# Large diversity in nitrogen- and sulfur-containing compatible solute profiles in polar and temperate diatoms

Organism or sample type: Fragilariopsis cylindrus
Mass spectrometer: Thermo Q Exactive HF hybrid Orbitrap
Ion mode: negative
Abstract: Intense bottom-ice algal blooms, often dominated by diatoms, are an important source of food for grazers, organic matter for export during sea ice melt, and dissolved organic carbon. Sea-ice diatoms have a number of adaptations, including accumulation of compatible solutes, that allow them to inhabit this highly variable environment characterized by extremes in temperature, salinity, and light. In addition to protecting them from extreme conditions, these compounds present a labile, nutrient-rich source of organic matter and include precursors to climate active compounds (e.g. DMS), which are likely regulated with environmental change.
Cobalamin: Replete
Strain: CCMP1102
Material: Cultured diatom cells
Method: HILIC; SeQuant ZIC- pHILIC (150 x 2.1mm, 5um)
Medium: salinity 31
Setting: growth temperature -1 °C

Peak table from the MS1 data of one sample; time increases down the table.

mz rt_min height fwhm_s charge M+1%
192.910 19.52 1.3e5 20 - -
142.040 19.54 2.0e5 11 - -
149.008 19.54 1.7e5 22 - -
61.009 19.54 1.6e5 20 - -
71.013 19.54 1.2e5 12 - -
164.082 19.54 1.2e5 5 - -
74.993 19.54 1.1e5 11 - -
131.082 19.55 3.9e5 44 - -
301.200 19.55 3.0e5 57 - -
60.869 19.57 7.2e5 7 - -
325.131 19.57 2.0e5 39 - -
154.946 19.57 1.5e5 12 - -
143.107 19.57 1.4e5 18 - -
188.939 19.57 1.2e5 12 - -
309.166 19.58 3.8e5 38 - -
135.030 19.58 1.3e5 8 - -
60.978 19.60 2.7e5 41 - -
165.077 19.60 1.4e5 17 - -
166.054 19.60 1.4e5 16 - -
227.491 19.61 2.2e5 32 - -
337.907 19.61 1.5e5 20 - -
123.901 19.61 1.2e5 6 - -
61.115 19.63 7.1e5 17 - -
108.019 19.63 5.4e5 8 - -
365.123 19.63 1.7e5 30 - -
119.060 19.63 1.5e5 10 - -
149.054 19.63 1.2e5 11 - -
176.046 19.63 1.0e5 11 - -
121.040 19.65 4.6e5 10 - -
100.039 19.65 1.2e5 17 - -
65.997 19.66 6.9e5 6 - -
124.051 19.66 6.8e5 11 - -
90.009 19.66 5.2e5 6 - -
172.062 19.66 4.1e5 10 - -
202.073 19.66 3.7e5 7 - -
61.027 19.66 3.3e5 16 - -
116.024 19.66 3.2e5 7 - -
198.078 19.66 3.2e5 8 - -
184.062 19.66 3.1e5 7 - -
94.004 19.66 3.0e5 7 - -
